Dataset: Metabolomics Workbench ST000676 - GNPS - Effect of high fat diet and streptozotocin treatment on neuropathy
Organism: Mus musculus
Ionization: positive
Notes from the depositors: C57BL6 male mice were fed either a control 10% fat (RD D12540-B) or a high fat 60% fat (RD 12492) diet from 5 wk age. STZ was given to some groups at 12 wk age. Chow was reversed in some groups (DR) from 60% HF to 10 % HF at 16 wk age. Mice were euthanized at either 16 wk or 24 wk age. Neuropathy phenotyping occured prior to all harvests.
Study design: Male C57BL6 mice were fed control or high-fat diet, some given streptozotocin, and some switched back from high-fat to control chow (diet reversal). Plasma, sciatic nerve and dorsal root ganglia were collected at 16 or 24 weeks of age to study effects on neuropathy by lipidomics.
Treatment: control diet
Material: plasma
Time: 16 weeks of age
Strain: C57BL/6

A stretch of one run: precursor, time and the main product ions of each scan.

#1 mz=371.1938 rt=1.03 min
59.062 87
105.071 2
119.085 6
133.063 5
145.100 3
156.096 2
157.097 6
159.112 3
173.132 2
175.017 6
185.133 15
203.143 6
221.154 6
231.072 2
268.264 22
268.967 3
289.174 6
315.136 17
335.246 3
371.196 100

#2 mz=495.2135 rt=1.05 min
86.097 2
104.107 7
105.111 2
125.000 3
184.072 75
185.076 21
312.261 3
435.157 6
477.316 21
495.214 100

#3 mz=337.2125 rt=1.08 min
59.063 70
119.086 3
133.064 19
142.074 2
144.095 3
157.103 2
159.119 7
187.112 9
277.142 7
279.093 3
319.255 1
337.212 100

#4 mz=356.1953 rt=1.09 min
128.063 4
129.069 8
147.081 3
185.132 2
227.047 53
282.222 2
283.109 82
321.237 4
321.269 2
339.171 100
339.254 3
356.198 13

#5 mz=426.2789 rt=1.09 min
88.080 1
88.113 41
102.131 1
119.086 1
125.065 1
159.118 1
160.116 3
169.104 1
187.116 3
195.100 1
203.110 1
265.150 3
283.187 1
285.251 2
313.132 1
325.174 1
391.308 4
391.319 2
409.220 2
409.323 5
409.356 2
426.275 100

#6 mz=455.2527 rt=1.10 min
59.063 33
438.355 1
455.254 100

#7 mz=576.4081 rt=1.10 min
104.108 1
133.086 3
177.112 2
184.074 7
233.186 2
277.215 4
321.242 2
447.258 4
500.302 2
516.294 2
518.323 62
559.382 19
576.405 100

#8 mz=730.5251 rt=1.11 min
274.273 100
415.213 4
432.234 2
435.173 2
730.523 29

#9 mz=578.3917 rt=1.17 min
184.072 33
502.328 4
520.338 100
566.320 4
578.392 20

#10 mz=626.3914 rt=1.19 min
184.073 13
550.329 7
568.339 100
626.392 15

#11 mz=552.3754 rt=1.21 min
104.107 3
184.072 11
476.315 6
494.323 100
552.373 17

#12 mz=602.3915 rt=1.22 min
184.073 14
526.328 6
544.339 100
602.392 15

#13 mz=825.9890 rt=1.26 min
104.107 2
483.246 14
507.245 13
520.338 8
531.244 5
531.262 3
532.254 2
542.318 100
543.326 8
544.337 4
544.357 2
566.322 53
567.331 7
568.340 10
590.321 36
591.327 4
825.980 59

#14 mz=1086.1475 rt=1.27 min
483.246 11
484.249 4
507.248 10
508.254 3
520.338 13
521.346 2
542.322 52
543.324 26
544.338 8
566.319 45
567.323 26
568.338 7
569.341 3
590.320 7
591.327 2
1039.648 2
1060.648 2
1061.652 25
1062.655 20
1063.670 17
1083.144 2
1086.143 100

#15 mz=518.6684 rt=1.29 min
104.108 22
124.997 5
184.073 100
415.213 10
415.237 5
421.346 8
421.368 16
422.357 6
427.209 15
438.383 13
457.215 4
459.249 15
460.251 5
483.236 8
500.295 7
500.322 27
501.323 16
516.289 11
516.314 6
516.674 4

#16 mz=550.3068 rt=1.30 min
86.098 8
104.108 13
119.088 10
161.018 5
203.012 6
265.115 8
339.281 7
357.294 9
361.277 7
367.281 7
367.298 6
447.256 7
477.209 6
483.232 8
491.272 100
499.222 7
507.238 30
507.263 5
518.152 11
533.250 63
542.318 24
544.347 12

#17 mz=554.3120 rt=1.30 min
72.082 2
104.107 4
146.981 3
184.074 3
194.058 3
385.272 7
413.265 22
479.180 7
483.252 20
484.243 4
496.344 3
503.189 12
507.249 20
519.403 4
523.759 2
536.315 4
536.335 2
537.416 2
542.320 53
543.323 8
544.327 3
554.306 100

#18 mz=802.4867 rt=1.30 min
104.106 5
184.073 7
483.247 20
484.248 3
507.241 4
520.339 43
521.326 5
521.345 8
522.336 2
542.316 100
543.326 30
544.335 24
566.316 13
566.339 6
591.327 2

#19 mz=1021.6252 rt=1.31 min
502.328 2
520.337 100
544.337 14
1021.623 60

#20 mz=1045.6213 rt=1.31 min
184.074 2
502.327 2
520.339 100
544.338 45
568.338 7
1045.626 77

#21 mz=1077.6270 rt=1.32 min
520.338 6
542.325 7
543.326 1
544.336 7
545.345 2
558.297 16
566.321 5
568.342 3
590.318 3
591.332 1
1039.672 2
1040.701 1
1043.629 1
1044.624 1
1061.633 1
1063.679 7
1064.660 2
1065.670 1
1067.588 2
1067.645 2
1069.693 1
1077.630 100

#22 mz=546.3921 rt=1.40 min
86.097 3
104.107 8
105.110 3
124.999 4
184.072 100
185.075 12
186.077 8
528.336 29
544.612 3

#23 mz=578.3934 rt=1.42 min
104.107 3
184.073 11
502.328 8
520.338 100
578.392 14

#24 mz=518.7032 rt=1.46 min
86.097 2
146.981 24
313.274 37
314.279 3
459.249 100
460.254 10
516.668 2

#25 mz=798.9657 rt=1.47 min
104.112 4
184.073 2
518.328 5
519.310 4
519.332 2
519.352 2
520.339 13
520.365 2
534.277 1
534.304 2
539.302 4
542.305 4
542.343 7
543.331 4
544.343 6
551.313 2
551.351 3
552.345 4
568.331 9
571.295 5
590.328 2
798.975 100

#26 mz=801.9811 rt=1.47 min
104.107 5
184.072 4
459.232 9
483.253 23
496.318 6
507.244 7
518.322 57
519.318 4
520.338 15
524.269 4
542.320 100
543.313 7
544.328 9
544.354 4
546.351 7
558.299 5
566.317 22
568.339 25
569.344 4
573.262 4
639.212 4
784.451 3

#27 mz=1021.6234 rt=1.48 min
184.073 2
496.341 13
502.321 1
518.327 4
519.327 4
520.340 65
544.340 7
1021.631 100

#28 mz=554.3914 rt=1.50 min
104.107 2
184.073 21
478.329 8
496.339 100
554.392 16

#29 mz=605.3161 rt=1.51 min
184.072 10
185.076 2
529.348 5
546.354 11
547.359 100
605.322 13

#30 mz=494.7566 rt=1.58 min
104.109 13
125.001 9
184.074 100
185.071 6
314.278 15
476.318 27
477.229 20
477.361 18
478.205 41
478.334 36

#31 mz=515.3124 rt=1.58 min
86.097 1
104.108 9
162.946 2
192.961 1
240.102 2
313.275 4
316.946 1
329.205 1
359.180 1
419.177 1
419.199 1
419.257 1
431.193 3
456.235 1
475.212 2
478.263 2
478.330 12
479.330 1
485.777 5
486.287 1
513.675 1
515.313 100

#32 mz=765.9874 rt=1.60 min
104.108 2
459.243 22
460.247 2
518.322 100
519.323 9
765.988 22

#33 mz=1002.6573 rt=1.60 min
496.338 25
497.340 5
518.321 16
991.673 94
992.675 20
1002.654 100

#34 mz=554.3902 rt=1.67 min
104.107 3
184.073 12
478.328 8
496.339 100
554.393 14

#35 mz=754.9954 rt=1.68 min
104.107 2
184.073 5
459.249 13
478.327 5
496.339 74
497.342 6
518.321 100
519.326 10
754.991 14

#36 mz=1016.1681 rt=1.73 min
104.106 2
184.071 2
496.338 14
497.343 5
518.321 10
519.326 5
520.329 6
521.328 2
521.350 2
522.352 9
523.358 5
544.334 8
545.342 3
546.365 1
991.675 17
992.673 24
993.667 3
993.693 1
1012.924 2
1013.656 18
1014.644 20
1016.164 100

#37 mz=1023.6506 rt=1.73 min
496.338 100
502.348 11
518.316 5
519.331 7
522.357 32
528.362 18
544.333 34

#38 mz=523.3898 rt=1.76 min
86.098 6
104.108 28
105.111 11
125.000 9
166.062 3
184.073 93
185.076 49
258.110 5
259.113 2
339.290 3
340.293 11
446.275 6
505.348 100
521.696 9

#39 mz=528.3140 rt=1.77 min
62.062 1
104.107 4
161.017 1
162.947 1
313.258 2
339.288 2
345.296 1
356.296 2
387.289 21
425.262 2
469.287 29
478.328 2
485.265 1
498.790 1
504.350 1
510.298 11
526.649 1
528.319 100

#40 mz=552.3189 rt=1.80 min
88.114 2
104.109 5
184.072 5
203.009 3
237.160 3
262.083 3
321.200 2
383.172 2
431.199 6
485.271 10
492.247 10
493.288 3
494.233 2
494.344 2
501.246 3
509.260 3
517.365 3
535.276 2
535.314 7
544.335 29
545.355 3
552.317 100

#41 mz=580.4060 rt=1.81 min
104.108 3
184.073 11
504.346 9
522.354 100
580.408 14

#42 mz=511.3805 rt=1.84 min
104.108 4
125.001 4
184.073 100
185.077 27
493.347 15

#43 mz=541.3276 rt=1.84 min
86.098 1
104.107 7
162.949 1
184.072 2
219.174 1
240.102 1
316.953 1
321.211 2
339.292 2
445.201 1
445.279 1
457.203 5
483.366 1
501.233 1
502.791 1
504.279 2
504.342 10
505.344 1
511.792 4
522.351 1
539.607 1
541.329 100

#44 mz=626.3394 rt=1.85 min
104.107 4
463.220 23
485.266 31
544.337 100
566.317 17
568.332 2
568.356 3
626.339 94

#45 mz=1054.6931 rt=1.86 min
485.265 1
522.354 8
523.359 1
532.336 2
533.340 2
544.338 6
545.340 3
1043.702 24
1044.709 4
1054.690 100

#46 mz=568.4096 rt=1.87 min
104.107 2
184.073 21
492.342 5
509.263 7
510.355 100
568.406 15

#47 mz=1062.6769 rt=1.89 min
485.266 4
492.333 2
522.354 29
532.332 32
533.338 6
536.359 2
544.336 26
545.325 4
545.365 3
546.345 4
546.364 3
560.288 3
570.356 2
572.251 2
572.384 3
658.236 3
802.506 2
922.511 3
1002.516 2
1031.538 3
1054.694 4
1062.676 100

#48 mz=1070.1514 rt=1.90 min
104.108 22
184.073 9
485.281 12
489.235 9
502.228 8
522.354 86
523.362 48
524.351 7
532.331 42
533.349 12
544.332 100
545.325 13
548.322 52
548.373 47
549.311 36
549.372 27
560.313 52
561.303 12
561.323 18
625.420 12
626.472 10
1008.509 7

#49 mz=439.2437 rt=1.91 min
101.023 2
107.085 3
119.086 2
133.065 4
133.101 2
135.080 9
149.096 2
157.099 2
159.118 3
161.132 3
199.108 2
207.103 5
263.129 7
305.175 4
319.194 72
320.197 5
327.285 2
337.184 2
379.143 1
379.217 20
422.372 1
439.244 100

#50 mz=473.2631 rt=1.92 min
59.062 12
119.086 1
327.292 1
456.244 2
473.263 100

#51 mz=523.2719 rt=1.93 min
59.062 4
86.097 4
104.107 23
105.110 6
124.999 4
184.073 100
185.076 28
340.293 6
446.276 3
505.348 61
521.696 5

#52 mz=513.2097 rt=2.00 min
104.107 3
184.073 10
185.076 5
186.077 8
457.151 100
495.353 11
513.210 46

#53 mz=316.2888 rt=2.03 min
70.068 1
87.046 4
121.102 1
137.133 1
214.119 2
230.244 3
235.251 1
239.241 1
245.215 1
249.212 1
253.218 1
256.262 23
256.964 7
257.146 1
257.256 1
267.230 7
275.162 3
281.173 3
281.237 7
299.258 11
299.296 2
316.286 100

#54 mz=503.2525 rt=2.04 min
83.050 2
119.086 1
133.063 2
171.116 4
175.017 2
227.042 3
227.053 2
231.081 1
257.059 3
283.111 3
313.120 25
339.176 1
369.177 3
369.202 1
391.132 2
435.164 2
435.181 1
447.193 40
460.268 1
486.345 2
503.252 100

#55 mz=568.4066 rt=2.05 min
104.107 2
184.072 11
492.342 7
510.355 100
568.407 15

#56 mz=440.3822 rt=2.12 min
89.061 7
90.061 1
91.063 1
133.086 13
134.088 6
135.090 5
177.110 1
178.116 2
179.113 2
195.122 2
239.150 17
240.151 37
241.153 33
311.111 1
320.203 3
397.265 4
397.288 4
405.332 2
422.294 3
423.252 3
423.355 43
440.385 100

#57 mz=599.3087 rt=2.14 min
69.046 8
111.091 1
119.085 12
133.063 3
163.109 1
219.174 9
263.129 4
307.115 3
397.201 6
411.169 2
411.187 2
470.229 4
526.286 3
531.274 59
599.307 100

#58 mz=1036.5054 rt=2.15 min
119.085 3
307.116 2
397.200 5
411.179 3
531.273 100
548.300 52
1036.511 44

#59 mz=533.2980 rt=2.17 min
119.086 100
120.089 56
121.094 10
133.065 22
134.068 10
135.075 6
235.151 5
236.150 4
237.162 6
243.101 3
244.106 3
263.125 7
264.128 10
265.136 5
279.127 3
308.122 8
309.130 5
398.206 13
399.208 19
412.182 9
413.188 18
474.267 11

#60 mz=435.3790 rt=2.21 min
57.072 2
59.062 20
80.946 1
80.955 2
83.049 2
95.086 1
147.020 2
183.036 6
229.004 3
323.029 2
323.228 3
347.292 7
353.256 3
375.172 2
378.088 2
379.070 2
379.092 5
379.105 8
417.272 5
418.230 3
418.300 2
435.379 100

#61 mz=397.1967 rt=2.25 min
119.085 24
135.082 4
197.132 2
199.114 2
263.128 4
288.241 4
295.194 29
296.197 100
313.205 2
314.209 5
315.158 4
315.171 4
337.229 3
356.220 19
379.300 3
397.201 50

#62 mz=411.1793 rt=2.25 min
111.042 2
132.139 2
133.064 37
135.079 3
154.981 3
241.111 2
243.108 3
304.695 3
308.155 7
310.169 71
351.229 100
352.178 3
370.186 8
370.206 5
393.170 3
393.340 2
394.135 4
394.300 4
411.177 86

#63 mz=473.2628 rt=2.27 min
59.063 18
295.205 2
301.166 1
311.169 1
344.697 1
353.158 3
355.280 1
377.193 1
406.332 1
411.166 1
413.290 1
455.197 1
473.265 100
